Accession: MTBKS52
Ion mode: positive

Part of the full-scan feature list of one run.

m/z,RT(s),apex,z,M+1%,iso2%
574.131,385,2.6e1,-,-,-
256.203,385,2.5e1,-,-,-
282.222,385,2.4e1,-,-,-
177.129,386,2.3e1,-,-,-
141.959,387,3.6e1,-,-,-
130.969,388,5.9e1,-,-,-
158.001,388,3.9e1,-,-,-
166.086,389,4.8e1,-,-,-
761.162,390,4.5e1,-,-,-
893.386,390,1.6e1,-,-,-
169.977,391,1.8e1,-,-,-
115.967,391,1.7e1,-,-,-
141.963,392,3.4e1,-,-,-
699.134,393,4.2e1,-,-,-
100.513,393,1.8e1,-,-,-
186.951,393,3.6e1,-,-,-
779.177,393,3.3e1,-,-,-
110.022,394,1.7e1,-,-,-
112.020,395,2.9e1,-,-,-
130.010,396,1.7e1,-,-,-
102.015,396,1.6e1,-,-,-
764.341,397,3.4e1,-,-,-
711.296,397,2.6e1,-,-,-
800.218,397,7.7e1,1,76,-
729.307,397,5.7e1,-,-,-
271.191,397,5.6e1,-,-,-
531.251,397,4.1e1,-,-,-
186.956,398,3.7e1,-,-,-
111.986,399,2.4e1,-,-,-
128.953,400,5.0e1,-,-,-
112.016,401,2.6e1,-,-,-
675.158,401,1.7e1,-,-,-
481.283,402,2.9e1,-,-,-
803.173,405,6.0e1,-,-,-
804.154,405,4.2e1,-,-,-
100.513,405,1.8e1,-,-,-
112.020,405,2.8e1,-,-,-
643.118,407,5.0e1,-,-,-
111.990,407,1.9e1,-,-,-
128.950,408,4.8e1,-,-,-
141.960,408,3.8e1,-,-,-
102.021,409,1.7e1,-,-,-
115.970,409,1.6e1,-,-,-
186.954,410,3.9e1,-,-,-
141.964,412,3.9e1,-,-,-
111.987,413,2.2e1,-,-,-
113.967,414,6.7e1,-,-,-
599.131,415,4.4e1,-,-,-
158.003,415,3.7e1,-,-,-
110.020,415,2.3e1,-,-,-
115.965,417,1.8e1,-,-,-
821.146,420,3.5e1,-,-,-
809.154,420,3.2e1,-,-,-
631.093,420,3.6e1,-,-,-
491.099,420,2.3e1,-,-,-
791.150,420,2.3e1,-,-,-
869.183,421,2.6e1,-,-,-
186.953,421,5.1e1,-,-,-
498.122,422,5.7e1,-,-,-
110.021,422,2.2e1,-,-,-
102.020,423,2.1e1,-,-,-
141.960,423,3.5e1,-,-,-
111.986,424,2.3e1,-,-,-
154.986,424,1.7e1,-,-,-
115.968,424,1.6e1,-,-,-
601.275,424,6.2e1,-,-,-
330.055,424,4.7e1,-,-,-
139.990,424,1.6e1,-,-,-
330.060,425,5.3e1,-,-,-
549.093,427,5.8e1,-,-,-
128.957,428,5.5e1,-,-,-
141.963,428,4.0e1,-,-,-
301.057,429,5.1e1,-,-,-
1461.165,429,3.0e1,-,-,-
266.049,429,8.5e1,-,-,-
177.123,429,7.1e1,-,-,-
384.126,429,3.9e1,-,-,-
594.244,429,3.7e1,-,-,-
708.318,430,8.6e1,-,-,-
680.379,430,8.0e1,-,-,-
487.304,430,7.6e1,-,-,-
159.115,430,7.5e1,-,-,-
346.241,430,7.3e1,-,-,-
133.104,430,4.8e1,-,-,-
695.342,430,4.1e1,-,-,-
135.118,430,4.0e1,-,-,-
107.088,430,2.0e1,-,-,-
125.101,430,1.7e1,-,-,-
720.327,430,1.5e1,-,-,-
281.090,431,3.4e1,-,-,-
558.125,432,4.6e1,-,-,-
141.959,432,3.7e1,-,-,-
297.208,433,5.1e1,-,-,-
675.181,433,3.3e1,-,-,-
115.968,433,1.7e1,-,-,-
102.017,435,1.7e1,-,-,-
186.951,436,4.5e1,-,-,-
660.091,437,6.6e1,-,-,-
110.022,437,2.4e1,-,-,-
549.098,438,3.3e1,-,-,-
111.987,439,2.8e1,-,-,-
154.988,439,1.8e1,-,-,-
331.069,440,2.7e1,-,-,-
169.977,440,1.6e1,-,-,-
113.968,440,6.3e1,-,-,-
128.953,440,5.2e1,-,-,-
130.011,441,1.7e1,-,-,-
110.020,442,1.8e1,-,-,-
186.954,443,4.3e1,-,-,-
111.987,443,2.9e1,-,-,-
401.150,444,5.2e1,-,-,-
127.042,445,2.7e1,-,-,-
527.110,445,2.0e1,-,-,-
331.069,445,1.8e1,-,-,-
473.100,445,1.6e1,-,-,-
100.512,445,1.5e1,-,-,-
113.967,447,6.0e1,-,-,-
158.001,448,3.8e1,-,-,-
111.985,448,2.2e1,-,-,-
141.963,449,3.9e1,-,-,-
821.115,449,3.8e1,-,-,-
115.971,450,1.8e1,-,-,-
555.099,450,2.2e1,-,-,-
110.021,451,2.5e1,-,-,-
238.057,451,7.7e1,-,-,-
211.129,451,4.5e1,-,-,-
279.077,451,2.8e1,-,-,-
123.118,451,2.3e1,-,-,-
294.115,452,4.6e1,-,-,-
112.018,452,3.4e1,-,-,-
525.105,454,4.3e1,-,-,-
348.255,455,8.5e1,-,-,-
625.419,455,8.4e1,-,-,-
362.268,455,6.1e1,-,-,-
1044.536,455,4.8e1,-,-,-
710.346,455,4.7e1,-,-,-
267.055,455,4.7e1,-,-,-
885.162,455,4.3e1,-,-,-
723.329,455,3.8e1,-,-,-
259.194,455,3.7e1,-,-,-
696.331,455,3.4e1,-,-,-
712.338,456,8.3e1,-,-,-
376.280,456,7.3e1,1,34,-
713.345,456,6.4e1,-,-,-
1097.432,456,6.3e1,-,-,-
135.119,456,5.8e1,-,-,-
167.140,456,5.8e1,-,-,-
133.103,456,5.7e1,-,-,-
125.095,456,2.0e1,-,-,-
1098.455,456,5.7e1,-,-,-
179.138,456,4.2e1,-,-,-
151.113,456,3.4e1,-,-,-
349.253,456,2.4e1,-,-,-
283.098,456,1.9e1,-,-,-
370.182,456,1.7e1,-,-,-
386.144,457,3.4e1,-,-,-
257.215,457,2.8e1,-,-,-
882.412,457,2.3e1,-,-,-
583.288,457,1.9e1,-,-,-
612.251,457,6.4e1,-,-,-
165.124,457,5.3e1,-,-,-
612.241,458,6.7e1,-,-,-
158.004,458,3.8e1,-,-,-
110.023,458,1.6e1,-,-,-
598.270,460,7.2e1,-,-,-
600.263,460,5.1e1,-,-,-
601.266,460,3.4e1,-,-,-
268.071,461,4.0e1,-,-,-
105.075,461,5.6e1,-,-,-
167.142,461,5.4e1,-,-,-
467.234,461,4.9e1,-,-,-
478.206,461,3.9e1,-,-,-
105.072,462,7.1e1,-,-,-
121.103,462,6.7e1,-,-,-
123.084,462,4.0e1,-,-,-
720.300,462,3.9e1,-,-,-
524.223,462,2.7e1,-,-,-
753.256,462,2.7e1,-,-,-
115.077,462,2.3e1,-,-,-
113.100,462,1.7e1,-,-,-
215.158,462,5.1e1,-,-,-
270.082,462,5.0e1,-,-,-
107.089,462,3.6e1,-,-,-
137.093,462,2.1e1,-,-,-
273.069,463,7.0e1,-,-,-
267.099,463,5.8e1,-,-,-
275.071,463,2.1e1,-,-,-
111.986,466,1.9e1,-,-,-
115.966,467,2.0e1,-,-,-
141.961,467,3.6e1,-,-,-
130.009,468,1.9e1,-,-,-
351.200,469,2.1e1,-,-,-
186.954,469,4.5e1,-,-,-
158.002,469,3.8e1,-,-,-
112.018,470,3.7e1,-,-,-
128.953,471,5.7e1,-,-,-
110.021,471,2.5e1,-,-,-
552.271,473,2.6e1,-,-,-
130.013,473,1.6e1,-,-,-
169.973,473,1.6e1,-,-,-
